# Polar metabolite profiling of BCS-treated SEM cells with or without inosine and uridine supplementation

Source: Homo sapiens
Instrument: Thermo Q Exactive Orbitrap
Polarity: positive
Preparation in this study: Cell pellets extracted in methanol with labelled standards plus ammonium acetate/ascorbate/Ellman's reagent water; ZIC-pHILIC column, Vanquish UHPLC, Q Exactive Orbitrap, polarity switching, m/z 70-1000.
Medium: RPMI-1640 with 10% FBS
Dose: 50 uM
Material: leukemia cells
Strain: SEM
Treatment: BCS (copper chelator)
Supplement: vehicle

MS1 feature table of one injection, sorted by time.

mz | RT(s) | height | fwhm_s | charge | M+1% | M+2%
203.150 | 671 | 6.0e5 | 28 | 1 | 9 | -
158.081 | 671 | 5.5e4 | 46 | - | - | -
174.113 | 671 | 5.0e4 | 14 | - | - | -
165.018 | 671 | 5.0e4 | 40 | - | - | -
621.439 | 671 | 4.3e4 | 11 | - | - | -
184.140 | 671 | 4.3e4 | 8 | - | - | -
427.087 | 672 | 5.6e5 | 20 | - | - | -
409.077 | 672 | 2.5e5 | 23 | - | - | -
391.087 | 672 | 6.5e4 | 30 | - | - | -
393.102 | 672 | 5.9e4 | 31 | - | - | -
118.090 | 672 | 5.8e4 | 23 | - | - | -
257.077 | 672 | 5.3e4 | 12 | - | - | -
303.082 | 672 | 4.1e4 | 7 | - | - | -
263.087 | 673 | 8.2e5 | 14 | 1 | 9 | -
249.071 | 673 | 3.6e5 | 14 | - | - | -
245.077 | 673 | 3.6e5 | 14 | - | - | -
411.113 | 673 | 1.3e5 | 20 | - | - | -
333.021 | 673 | 7.8e4 | 21 | - | - | -
461.206 | 673 | 5.0e4 | 13 | - | - | -
312.092 | 675 | 3.8e5 | 17 | 1 | 12 | -
433.039 | 675 | 3.8e5 | 20 | 1 | 15 | -
183.029 | 675 | 1.7e5 | 17 | - | - | -
340.027 | 675 | 1.6e5 | 55 | - | - | -
455.021 | 675 | 1.2e5 | 15 | - | - | -
274.055 | 675 | 5.9e4 | 13 | - | - | -
468.389 | 675 | 4.6e4 | 42 | - | - | -
337.329 | 675 | 4.2e4 | 38 | - | - | -
296.097 | 675 | 4.0e4 | 8 | - | - | -
383.217 | 675 | 4.0e4 | 9 | - | - | -
277.055 | 676 | 2.2e5 | 19 | - | - | -
432.042 | 676 | 9.2e4 | 18 | - | - | -
415.028 | 676 | 9.1e4 | 32 | - | - | -
262.887 | 676 | 8.1e4 | 34 | - | - | -
618.449 | 676 | 7.0e4 | 8 | - | - | -
310.310 | 676 | 6.2e4 | 132 | - | - | -
271.053 | 676 | 6.1e4 | 8 | - | - | -
418.961 | 676 | 5.6e4 | 19 | - | - | -
409.098 | 676 | 5.5e4 | 27 | - | - | -
140.034 | 676 | 5.1e4 | 50 | - | - | -
340.123 | 676 | 5.0e4 | 10 | - | - | -
219.050 | 676 | 4.4e4 | 8 | - | - | -
442.099 | 676 | 4.2e4 | 10 | - | - | -
317.049 | 678 | 6.1e5 | 27 | 1 | 12 | -
491.064 | 678 | 6.3e4 | 10 | - | - | -
187.024 | 678 | 4.4e4 | 8 | - | - | -
299.039 | 679 | 4.7e4 | 19 | - | - | -
212.105 | 679 | 4.6e4 | 14 | - | - | -
192.138 | 679 | 4.2e4 | 17 | - | - | -
337.076 | 679 | 4.1e4 | 18 | - | - | -
364.098 | 681 | 1.3e5 | 15 | - | - | -
256.030 | 681 | 8.8e4 | 15 | - | - | -
287.039 | 681 | 5.5e4 | 24 | - | - | -
352.087 | 682 | 8.6e4 | 31 | - | - | -
486.109 | 682 | 8.3e4 | 17 | - | - | -
518.173 | 682 | 5.7e4 | 8 | - | - | -
258.110 | 682 | 5.5e4 | 17 | - | - | -
171.077 | 682 | 4.7e4 | 14 | - | - | -
577.413 | 682 | 4.6e4 | 7 | - | - | -
516.119 | 682 | 4.2e4 | 15 | - | - | -
175.090 | 682 | 4.1e4 | 18 | - | - | -
220.133 | 682 | 4.0e4 | 19 | - | - | -
335.060 | 683 | 8.2e4 | 26 | - | - | -
112.087 | 683 | 5.1e4 | 40 | - | - | -
267.083 | 683 | 4.8e4 | 58 | - | - | -
118.065 | 683 | 4.6e4 | 95 | - | - | -
282.279 | 683 | 4.5e4 | 19 | - | - | -
254.211 | 683 | 4.3e4 | 27 | - | - | -
301.053 | 683 | 4.2e4 | 12 | - | - | -
215.016 | 684 | 8.4e5 | 15 | 1 | 7 | -
508.943 | 684 | 7.7e4 | 23 | - | - | -
466.013 | 684 | 6.1e4 | 26 | - | - | -
230.990 | 684 | 5.8e4 | 11 | - | - | -
353.324 | 684 | 5.0e4 | 18 | - | - | -
271.226 | 684 | 4.8e4 | 18 | - | - | -
349.039 | 684 | 4.2e4 | 14 | - | - | -
227.128 | 684 | 4.2e4 | 28 | - | - | -
389.032 | 685 | 7.6e5 | 17 | 1 | 15 | -
180.087 | 685 | 4.7e5 | 122 | - | - | -
357.042 | 685 | 2.8e5 | 27 | - | - | -
405.006 | 685 | 1.6e5 | 17 | - | - | -
297.056 | 685 | 1.3e5 | 15 | - | - | -
320.060 | 685 | 6.6e4 | 50 | - | - | -
184.082 | 685 | 6.3e4 | 19 | - | - | -
97.029 | 685 | 6.1e4 | 24 | - | - | -
375.053 | 685 | 5.8e4 | 34 | - | - | -
172.097 | 685 | 4.8e4 | 21 | - | - | -
97.027 | 685 | 4.4e4 | 14 | - | - | -
444.031 | 686 | 4.8e5 | 25 | 1 | 11 | -
547.972 | 686 | 3.8e5 | 21 | 1 | 30 | 16
307.077 | 686 | 2.3e5 | 15 | - | - | -
506.960 | 686 | 2.0e5 | 28 | - | - | -
212.087 | 686 | 5.4e4 | 37 | - | - | -
396.199 | 686 | 4.6e4 | 18 | - | - | -
274.274 | 686 | 4.1e4 | 30 | - | - | -
269.029 | 688 | 9.8e4 | 25 | - | - | -
528.942 | 688 | 8.7e4 | 23 | - | - | -
176.995 | 688 | 4.8e4 | 10 | - | - | -
386.081 | 688 | 4.4e4 | 7 | - | - | -
448.233 | 688 | 4.0e4 | 10 | - | - | -
502.002 | 689 | 8.8e5 | 20 | 1 | 11 | -
523.972 | 689 | 1.5e5 | 20 | - | - | -
310.008 | 689 | 1.2e5 | 17 | - | - | -
370.097 | 689 | 7.5e4 | 21 | - | - | -
292.981 | 689 | 6.3e4 | 17 | - | - | -
373.016 | 689 | 4.9e4 | 14 | - | - | -
101.060 | 689 | 4.2e4 | 17 | - | - | -
213.123 | 689 | 4.0e4 | 42 | - | - | -
506.945 | 690 | 4.7e5 | 20 | 1 | 24 | -
286.054 | 690 | 5.9e4 | 38 | - | - | -
246.061 | 690 | 5.5e4 | 17 | - | - | -
205.155 | 690 | 5.2e4 | 15 | - | - | -
322.295 | 690 | 5.0e4 | 196 | - | - | -
152.071 | 690 | 5.0e4 | 33 | - | - | -
180.175 | 690 | 4.4e4 | 20 | - | - | -
264.071 | 691 | 1.4e5 | 15 | - | - | -
363.066 | 691 | 5.3e4 | 11 | - | - | -
234.061 | 691 | 5.3e4 | 39 | - | - | -
158.118 | 691 | 4.3e4 | 38 | - | - | -
524.125 | 691 | 4.2e4 | 19 | - | - | -
445.111 | 692 | 4.6e4 | 7 | - | - | -
256.227 | 692 | 4.1e4 | 46 | - | - | -
450.066 | 694 | 5.3e4 | 18 | - | - | -
606.084 | 695 | 1.7e5 | 13 | - | - | -
184.082 | 695 | 5.2e4 | 5 | - | - | -
75.100 | 695 | 4.1e4 | 10 | - | - | -
213.094 | 695 | 4.0e4 | 10 | - | - | -
362.985 | 696 | 5.0e4 | 41 | - | - | -
174.113 | 696 | 4.6e4 | 21 | - | - | -
163.148 | 696 | 4.0e4 | 15 | - | - | -
291.253 | 697 | 4.1e4 | 8 | - | - | -
618.198 | 698 | 2.6e5 | 65 | - | - | -
247.045 | 698 | 6.4e4 | 12 | - | - | -
432.055 | 698 | 4.8e4 | 12 | - | - | -
401.071 | 698 | 4.7e4 | 17 | - | - | -
367.094 | 698 | 4.5e4 | 27 | - | - | -
247.088 | 700 | 6.0e4 | 106 | - | - | -
398.995 | 701 | 1.6e5 | 18 | - | - | -
130.086 | 701 | 4.8e4 | 50 | - | - | -
280.100 | 701 | 4.6e4 | 70 | - | - | -
160.133 | 701 | 4.2e4 | 11 | - | - | -
170.081 | 701 | 4.0e4 | 19 | - | - | -
271.006 | 702 | 3.4e5 | 15 | - | - | -
322.992 | 702 | 1.4e5 | 33 | - | - | -
341.003 | 702 | 9.0e4 | 49 | - | - | -
488.124 | 702 | 6.1e4 | 31 | - | - | -
328.109 | 702 | 5.3e4 | 151 | - | - | -
440.103 | 702 | 5.0e4 | 31 | - | - | -
212.106 | 702 | 4.5e4 | 18 | - | - | -
181.090 | 702 | 4.4e4 | 7 | - | - | -
159.157 | 702 | 4.4e4 | 25 | - | - | -
266.050 | 703 | 7.1e5 | 14 | 1 | 8 | -
383.021 | 703 | 6.5e5 | 20 | 1 | 16 | -
286.980 | 703 | 1.5e5 | 13 | - | - | -
184.067 | 703 | 6.5e4 | 17 | - | - | -
161.165 | 703 | 4.4e4 | 25 | - | - | -
172.097 | 703 | 4.2e4 | 11 | - | - | -
353.003 | 703 | 4.1e4 | 13 | - | - | -
378.066 | 704 | 5.4e5 | 20 | 1 | 17 | -
249.024 | 704 | 5.4e5 | 14 | - | - | -
617.947 | 704 | 3.2e5 | 62 | - | - | -
369.249 | 704 | 1.3e5 | 38 | - | - | -
81.045 | 704 | 7.5e4 | 176 | - | - | -
292.988 | 704 | 6.5e4 | 14 | - | - | -
112.050 | 704 | 4.6e4 | 9 | - | - | -
432.042 | 704 | 4.6e4 | 12 | - | - | -
167.034 | 704 | 4.3e4 | 63 | - | - | -
614.482 | 704 | 4.1e4 | 28 | - | - | -
382.078 | 706 | 3.1e5 | 17 | - | - | -
184.082 | 706 | 5.7e4 | 6 | - | - | -
384.295 | 706 | 5.6e4 | 142 | - | - | -
365.051 | 706 | 5.3e4 | 7 | - | - | -
383.062 | 706 | 4.9e4 | 11 | - | - | -
237.170 | 706 | 4.8e4 | 129 | - | - | -
387.033 | 706 | 4.4e4 | 13 | - | - | -
118.091 | 706 | 4.3e4 | 13 | - | - | -
305.268 | 706 | 4.3e4 | 46 | - | - | -
516.120 | 706 | 4.2e4 | 15 | - | - | -
206.066 | 706 | 4.0e4 | 14 | - | - | -
618.072 | 707 | 2.8e5 | 68 | - | - | -
617.822 | 707 | 2.6e5 | 56 | - | - | -
88.039 | 707 | 1.5e5 | 6 | - | - | -
404.048 | 707 | 8.3e4 | 13 | - | - | -
464.081 | 707 | 7.6e4 | 11 | - | - | -
368.081 | 707 | 7.6e4 | 19 | - | - | -
131.045 | 707 | 7.1e4 | 12 | - | - | -
438.221 | 707 | 5.3e4 | 142 | - | - | -
254.084 | 707 | 4.8e4 | 62 | - | - | -
164.091 | 707 | 4.8e4 | 25 | - | - | -
396.198 | 707 | 4.2e4 | 19 | - | - | -
331.002 | 707 | 4.1e4 | 15 | - | - | -
159.040 | 708 | 4.0e5 | 13 | - | - | -
288.082 | 708 | 3.7e5 | 13 | 1 | 13 | -
399.092 | 708 | 3.1e5 | 14 | - | - | -
405.044 | 708 | 2.8e5 | 17 | - | - | -
617.696 | 708 | 1.6e5 | 7 | - | - | -
245.077 | 708 | 1.5e5 | 14 | - | - | -
427.026 | 708 | 8.8e4 | 20 | - | - | -
270.072 | 708 | 8.5e4 | 13 | - | - | -
185.128 | 708 | 7.1e4 | 41 | - | - | -
560.126 | 708 | 6.1e4 | 13 | - | - | -
